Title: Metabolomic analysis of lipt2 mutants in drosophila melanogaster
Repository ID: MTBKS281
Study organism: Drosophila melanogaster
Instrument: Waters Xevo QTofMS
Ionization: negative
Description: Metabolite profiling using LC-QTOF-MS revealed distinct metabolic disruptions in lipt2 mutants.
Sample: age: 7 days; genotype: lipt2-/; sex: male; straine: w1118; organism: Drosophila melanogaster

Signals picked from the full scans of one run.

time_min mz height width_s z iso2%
2.84 170.833 3.9e1 6 - -
2.84 388.997 3.8e1 4 - -
2.84 172.831 3.5e1 6 - -
2.84 228.996 3.3e1 3 - -
2.86 167.020 1.1e3 4 1 -
2.86 96.019 4.5e1 4 - -
2.89 294.154 3.9e1 9 - -
2.91 217.001 4.8e1 15 - -
2.94 259.019 1.2e2 5 - -
2.97 142.976 5.5e1 16 - -
3.04 217.004 5.0e1 19 - -
3.08 142.975 6.6e1 19 - -
3.08 127.001 4.8e1 19 - -
3.11 217.001 5.0e1 7 - -
3.28 259.021 5.7e1 8 - -
3.28 118.922 3.9e1 14 - -
3.32 118.919 3.2e1 6 - -
3.33 134.894 5.1e1 8 1 -
3.35 343.018 6.2e2 4 - -
3.35 171.235 8.2e1 4 - -
3.35 515.028 5.3e1 4 - -
3.35 552.986 4.8e1 4 - -
3.35 217.047 4.2e1 8 - -
3.36 171.004 2.8e3 5 1 -
3.36 78.959 1.8e2 4 - -
3.36 380.975 8.6e1 4 - -
3.38 244.938 6.6e1 8 - -
3.44 110.898 3.3e1 9 - -
3.45 108.902 4.4e1 6 - -
3.45 259.019 4.2e1 5 - -
3.46 200.096 5.3e1 10 - -
3.47 70.946 1.1e2 14 - -
3.47 72.944 8.1e1 13 - -
3.47 202.094 3.5e1 5 - -
3.50 103.005 4.5e1 6 - -
3.50 245.042 4.2e1 4 - -
3.51 193.033 1.9e2 4 - -
3.57 217.003 7.3e1 30 - -
3.58 89.024 1.3e3 5 1 -
3.58 187.039 1.5e2 5 - -
3.58 186.046 3.9e1 6 - -
3.58 201.035 3.3e1 3 - -
3.58 236.076 3.2e1 6 - -
3.58 197.809 3.1e1 5 - -
3.59 162.957 3.2e1 5 - -
3.70 267.070 1.6e2 14 - -
3.71 267.074 1.5e2 6 1 -
3.71 179.052 6.2e1 4 - -
3.78 119.034 3.2e1 7 - -
3.89 127.000 4.3e1 26 - -
3.89 236.077 4.1e1 8 - -
3.89 200.093 3.5e1 8 - -
3.98 200.096 3.8e1 41 - -
4.01 174.098 4.0e2 6 - -
4.01 217.048 4.4e1 8 - -
4.01 164.070 4.4e1 6 - -
4.02 272.078 3.4e1 4 - -
4.02 173.093 3.4e1 6 - -
4.06 199.036 3.2e1 4 - -
4.14 70.947 7.5e1 43 - -
4.14 126.999 4.8e1 9 - -
4.19 132.947 3.8e1 48 - -
4.20 147.065 1.6e2 10 1 -
4.22 128.034 1.7e2 4 - -
4.29 217.004 7.3e1 9 - -
4.33 133.049 1.7e2 5 1 -
4.34 108.902 4.1e1 38 - -
4.34 110.900 3.0e1 13 - -
4.36 72.945 6.2e1 16 - -
4.40 200.099 3.1e1 14 1 -
4.42 158.989 3.5e1 54 - -
4.44 127.001 4.7e1 41 - -
4.51 147.065 7.8e1 5 - -
4.62 158.990 4.3e1 76 - -
4.89 87.008 4.4e2 7 1 -
4.98 145.049 1.2e2 6 - -
5.17 132.946 3.8e1 24 - -
5.18 147.065 4.8e2 6 1 2
5.32 133.050 7.3e2 7 - -
5.34 217.002 7.3e1 12 - -
5.36 323.027 1.2e2 4 - -
5.40 326.108 1.3e2 6 - -
5.41 302.066 1.6e2 6 1 33
5.41 266.089 9.2e1 6 1 -
5.41 312.095 5.5e1 6 - -
5.42 326.111 1.2e2 6 - -
5.45 160.062 4.7e1 5 - -
5.45 132.948 3.7e1 6 - -
5.55 217.003 7.5e1 15 - -
5.60 132.947 3.1e1 54 - -
5.75 217.006 6.5e1 9 - -
5.76 203.083 3.1e1 6 - -
5.77 203.079 3.9e1 6 - -
5.85 117.019 1.0e3 11 1 -
5.85 73.030 1.2e2 11 - -
5.85 158.987 3.5e1 9 - -
5.85 119.031 3.3e1 10 - -
5.89 362.050 1.1e2 6 1 -
5.89 130.051 3.5e1 6 - -
5.97 347.038 1.6e2 6 - -
6.03 217.003 6.9e1 32 - -
6.08 158.991 3.2e1 15 - -
6.11 236.076 9.9e1 5 - -
6.12 234.061 1.5e2 6 - -
6.12 158.988 4.1e1 6 - -
6.16 190.017 3.6e1 23 - -
6.23 181.073 3.1e1 8 - -
6.25 112.040 5.4e1 42 - -
6.27 127.001 6.3e1 142 - -
6.36 662.098 2.9e2 6 1 -
6.36 736.034 4.3e1 6 - -
6.36 760.076 3.3e1 8 1 -
6.37 540.054 1.0e2 7 1 -
6.37 700.076 3.3e1 6 - -
6.38 698.075 6.1e1 6 - -
6.44 220.083 5.7e2 5 1 -
6.48 217.004 6.4e1 15 - -
6.52 137.024 3.4e1 5 - -
6.55 197.807 5.0e1 4 - -
6.55 158.987 3.9e1 11 - -
6.59 133.013 1.2e3 8 1 -
6.59 115.003 2.0e2 8 - -
6.62 192.068 5.3e1 8 1 -
6.62 194.076 3.3e1 3 - -
6.64 192.063 4.9e1 8 - -
6.65 194.081 3.5e1 8 - -
6.66 195.811 5.1e1 12 - -
6.67 132.947 3.1e1 28 - -
6.72 122.024 5.1e1 6 - -
6.72 158.991 3.6e1 28 - -
6.73 113.024 7.3e1 7 - -
6.74 147.029 1.4e3 6 1 2
6.74 129.018 4.9e2 6 1 2
6.87 184.064 4.5e1 7 - -
6.87 195.812 3.3e1 6 - -
6.87 158.987 3.3e1 5 - -
6.90 217.005 7.4e1 8 - -
6.93 161.045 2.1e2 5 1 -
6.94 731.070 1.2e2 4 1 -
6.94 444.030 1.2e2 6 - -
6.95 346.053 2.3e3 6 1 3
6.95 693.114 4.4e2 4 1 -
6.95 430.012 5.4e1 8 - -
6.95 715.096 4.4e1 5 1 -
6.95 428.058 3.5e1 6 - -
6.96 419.989 6.6e1 8 - -
7.13 184.061 5.6e1 13 - -
7.14 217.003 6.3e1 18 - -
7.14 158.990 4.1e1 20 - -
7.17 174.039 1.6e3 6 1 2
7.17 114.020 7.2e1 6 - -
7.19 130.049 3.6e1 6 - -
7.25 87.043 3.1e1 6 - -
7.35 188.056 2.4e2 5 - -
7.37 182.969 1.1e2 6 - -
7.37 166.995 5.2e1 6 - -
7.37 313.019 4.5e1 4 - -
7.38 145.013 2.8e3 5 1 -
7.38 101.024 1.3e3 5 1 1
7.38 145.228 8.2e1 4 - -
7.38 197.808 7.4e1 6 - -
7.38 366.949 3.4e1 6 - -
7.39 328.990 1.0e2 5 - -
7.39 195.811 7.6e1 6 - -
7.41 117.019 8.4e1 7 - -
7.47 218.102 6.9e2 5 1 -
7.47 254.081 1.2e2 4 - -
7.48 256.079 5.4e1 5 - -
7.52 115.004 2.9e2 6 1 -
7.52 217.002 6.1e1 22 - -
7.52 71.015 3.1e1 6 - -
7.54 157.995 3.3e1 18 - -
7.61 72.947 3.9e1 7 - -
7.70 534.126 6.3e1 5 - -
7.71 158.988 3.8e1 8 - -
7.75 96.961 3.3e1 14 - -
7.80 70.947 5.6e1 28 - -
7.80 191.091 5.6e1 14 - -
7.82 282.029 9.5e1 5 - -
7.82 124.007 5.9e1 5 - -
7.82 319.983 3.6e1 6 - -
7.85 96.960 2.0e2 6 - -
7.85 131.034 1.8e2 6 - -
7.85 87.045 1.7e2 6 1 -
7.87 217.000 5.3e1 8 - -
7.90 688.052 1.2e2 6 1 -
7.90 194.044 6.1e1 4 - -
7.90 158.988 3.8e1 29 - -
7.91 158.992 3.5e1 6 - -
7.92 197.810 3.1e1 19 - -
7.96 132.947 3.1e1 25 - -
8.00 191.091 5.2e1 13 - -
8.00 145.054 4.6e1 5 - -
8.10 197.807 3.6e1 4 - -
8.11 280.132 3.6e1 13 - -
8.13 191.018 3.7e1 7 - -
8.14 127.001 7.2e1 49 - -
8.14 158.992 4.3e1 21 - -
8.14 313.098 3.8e1 7 - -
8.14 195.811 3.4e1 25 - -
8.18 218.066 3.8e1 4 - -
8.18 220.086 3.1e1 6 - -
8.25 565.046 1.5e2 5 - -
8.25 129.018 8.1e1 21 - -
8.32 175.024 5.7e1 6 - -
8.32 87.009 3.8e1 6 - -
8.36 606.071 1.7e2 5 - -
8.38 644.028 3.7e1 5 - -
8.42 132.948 3.3e1 8 - -
8.45 217.001 5.5e1 18 - -
8.50 128.961 3.1e1 17 - -
8.53 158.991 4.4e1 15 - -
8.54 169.050 1.1e2 22 1 -
8.54 132.945 3.0e1 20 - -
8.69 742.074 3.3e1 5 - -
8.71 132.947 3.1e1 15 - -
8.73 191.092 3.6e1 10 - -
8.76 129.019 3.2e1 10 - -
8.78 169.053 3.6e1 4 - -
8.87 191.093 4.2e1 7 1 -
8.90 115.039 3.2e1 14 - -
8.90 132.945 3.0e1 4 - -
8.96 181.067 3.1e1 8 - -
9.08 217.001 5.6e1 5 - -
9.11 217.007 5.6e1 4 - -
9.13 181.067 3.1e1 12 - -
9.27 158.991 4.9e1 71 1 -
9.29 217.003 4.8e1 16 - -
9.37 155.071 4.7e1 20 - -
9.39 126.999 6.8e1 5 - -
9.43 426.019 7.8e2 5 1 3
9.43 463.977 1.2e2 6 - -
9.43 70.948 4.9e1 42 - -
9.43 72.945 4.6e1 41 - -
9.43 499.961 3.8e1 4 - -
9.52 182.045 9.8e1 4 - -
9.55 217.004 4.5e1 6 - -
9.57 155.067 4.2e1 5 - -
9.71 187.060 3.1e1 8 - -
9.83 143.033 1.3e2 13 1 -
9.85 143.035 1.5e2 7 - -
9.87 99.044 3.9e1 11 - -
9.89 132.943 3.1e1 6 - -
9.90 132.948 3.2e1 20 - -
9.93 158.988 4.7e1 38 - -
9.94 182.987 4.9e1 15 - -
9.97 112.985 4.6e1 32 - -
10.00 129.091 6.7e1 7 - -
10.01 217.002 4.6e1 15 - -
10.02 173.081 4.6e1 6 - -
10.09 462.066 3.7e1 6 - -
10.09 204.029 3.3e1 5 - -
10.10 132.946 3.2e1 12 - -
10.17 132.945 3.1e1 11 - -
10.21 128.958 3.4e1 46 - -
10.30 217.005 3.8e1 8 - -
10.36 128.958 3.3e1 13 - -
10.43 154.088 4.9e1 5 - -
10.48 181.071 3.7e1 83 - -
10.48 112.985 3.4e1 10 - -
10.55 132.945 3.3e1 9 - -
10.59 188.039 4.1e1 6 - -
10.60 128.961 3.3e1 46 - -
10.71 175.096 7.4e1 10 - -
10.81 156.990 4.5e2 635 - -
10.81 132.947 3.3e1 35 - -
10.85 142.975 1.2e2 260 - -
10.85 217.007 3.2e1 13 - -
10.92 228.125 6.1e1 5 - -
10.92 272.114 3.5e1 5 - -
10.93 165.019 1.3e2 7 - -
10.93 173.082 4.9e1 6 - -
10.94 121.030 4.2e1 7 - -
11.01 238.893 1.4e2 6 - -
11.01 276.844 3.4e1 5 - -
11.11 111.081 8.5e1 6 1 -
11.11 129.057 5.0e1 4 - -
11.12 155.071 2.7e2 10 - -
11.12 111.082 9.1e1 13 1 -
11.12 280.131 8.4e1 9 - -
11.12 158.991 4.6e1 42 - -
11.13 244.154 7.0e1 8 - -
11.13 130.948 3.2e1 5 - -
11.15 156.078 3.3e1 8 - -
11.28 128.959 4.4e1 25 - -
11.35 197.807 3.4e1 8 - -
11.36 183.030 6.6e1 6 - -
11.40 129.056 5.0e1 5 - -
11.40 132.945 3.7e1 17 - -
11.47 157.086 2.9e2 7 1 -
11.48 170.082 1.2e2 6 - -
11.50 199.805 3.6e1 10 - -
11.51 505.985 2.0e2 6 - -
11.51 197.808 5.0e1 11 - -
11.51 195.811 4.6e1 11 - -
11.56 112.983 3.1e1 6 - -
11.62 171.069 3.1e1 8 - -
11.68 155.071 3.5e1 30 - -
11.69 313.213 5.1e1 6 - -
11.69 132.947 3.4e1 55 - -
11.70 175.096 3.4e1 6 - -
11.71 158.992 4.4e1 4 - -
11.74 170.084 6.6e1 8 - -
11.84 158.989 4.5e1 14 - -
11.90 128.960 3.8e1 27 - -
11.93 203.127 1.6e2 4 1 -
11.99 181.069 3.1e1 36 - -
12.06 112.983 3.4e1 7 - -
12.10 128.958 3.1e1 6 - -
12.12 170.080 6.9e1 7 - -
12.13 170.083 8.7e1 4 - -
12.13 240.124 4.8e1 4 - -
12.37 158.988 4.5e1 22 - -
12.44 158.991 4.6e1 29 - -
12.44 112.985 3.5e1 28 - -
12.45 766.104 6.8e1 4 1 -
12.48 187.099 5.7e1 4 - -
12.48 119.035 3.1e1 81 - -
12.55 264.138 4.4e1 6 - -
12.58 135.045 4.3e2 5 1 -
12.61 217.047 3.1e1 18 - -
12.62 181.070 3.1e1 15 - -
12.67 119.037 3.0e1 8 - -
12.69 887.388 3.5e1 5 - -
12.72 101.025 6.3e1 5 - -
12.72 209.083 5.1e1 6 - -
12.72 272.117 4.3e1 6 - -
12.73 272.112 3.8e1 6 - -
12.75 112.985 3.3e1 11 - -
12.80 112.988 3.8e1 15 - -
12.80 155.074 3.5e1 5 - -
12.82 168.104 3.3e1 4 - -
13.07 235.062 4.6e1 6 - -
13.08 186.113 3.3e1 6 - -
13.10 181.070 4.1e1 12 - -
13.15 171.100 7.3e1 6 1 -
13.17 168.988 4.2e2 5 1 -
13.18 212.978 4.2e2 4 - -
13.18 115.077 3.2e1 6 - -
13.18 426.966 3.0e1 3 - -
13.19 158.989 4.7e1 90 - -
13.22 59.016 1.8e2 664 - -
13.38 128.959 4.9e1 64 - -
13.39 163.075 2.5e2 5 - -
13.39 142.975 1.3e2 151 - -
13.39 181.072 3.2e1 22 - -
13.47 159.102 1.5e2 4 - -
13.48 128.962 4.4e1 4 - -
13.52 229.144 1.2e2 4 - -
13.54 191.034 3.9e1 8 1 -
13.61 142.974 1.2e2 11 - -
13.73 181.071 3.8e1 51 - -
13.77 127.001 1.2e2 297 - -
13.78 158.993 3.7e1 5 - -
13.81 141.016 3.4e2 419 - -
13.93 128.959 4.7e1 52 - -
13.99 373.264 8.7e1 7 1 38
14.01 397.305 5.0e1 4 - -
14.01 383.291 4.4e1 9 - -
14.01 200.101 3.6e1 6 - -
14.02 415.157 5.3e1 3 - -
14.02 288.181 3.2e1 4 - -
14.02 401.146 3.1e1 3 - -
14.03 156.103 5.1e1 5 - -
14.03 274.162 4.4e1 4 - -
14.03 391.116 4.3e1 4 - -
14.04 264.138 6.2e1 6 - -
14.11 200.098 3.9e1 13 - -
14.14 127.076 3.3e1 6 - -
14.21 218.985 1.3e2 4 - -
14.21 262.975 1.2e2 4 - -
14.27 242.139 1.2e2 7 - -
14.27 198.149 6.5e1 4 - -
14.29 226.144 3.6e2 4 - -
14.29 159.045 1.4e2 7 - -
14.29 73.031 1.2e2 4 - -
14.29 142.974 6.2e1 14 - -
14.30 101.024 7.6e1 5 - -
14.31 299.234 5.2e1 4 - -
14.31 96.969 3.0e1 4 - -
14.33 112.986 6.4e1 83 - -
14.34 129.092 4.3e1 4 - -
14.35 182.990 4.2e1 14 - -
14.36 241.151 4.8e1 8 - -
14.38 185.118 1.4e2 3 - -
14.38 89.025 3.2e1 63 - -
14.41 156.102 4.2e1 4 - -
14.42 244.155 1.4e2 3 - -
14.44 209.082 9.0e1 4 - -
14.44 269.138 7.1e1 5 - -
14.45 208.101 1.3e2 3 - -
14.45 316.906 1.0e2 5 - -
14.45 320.906 6.5e1 4 - -
14.47 217.048 9.3e1 38 - -
14.47 229.145 4.7e1 4 - -
14.48 219.045 3.4e1 13 - -
14.49 200.097 4.6e1 20 - -
14.50 119.035 3.0e1 43 - -
14.51 209.156 3.2e1 6 - -
14.52 253.143 1.8e2 4 - -
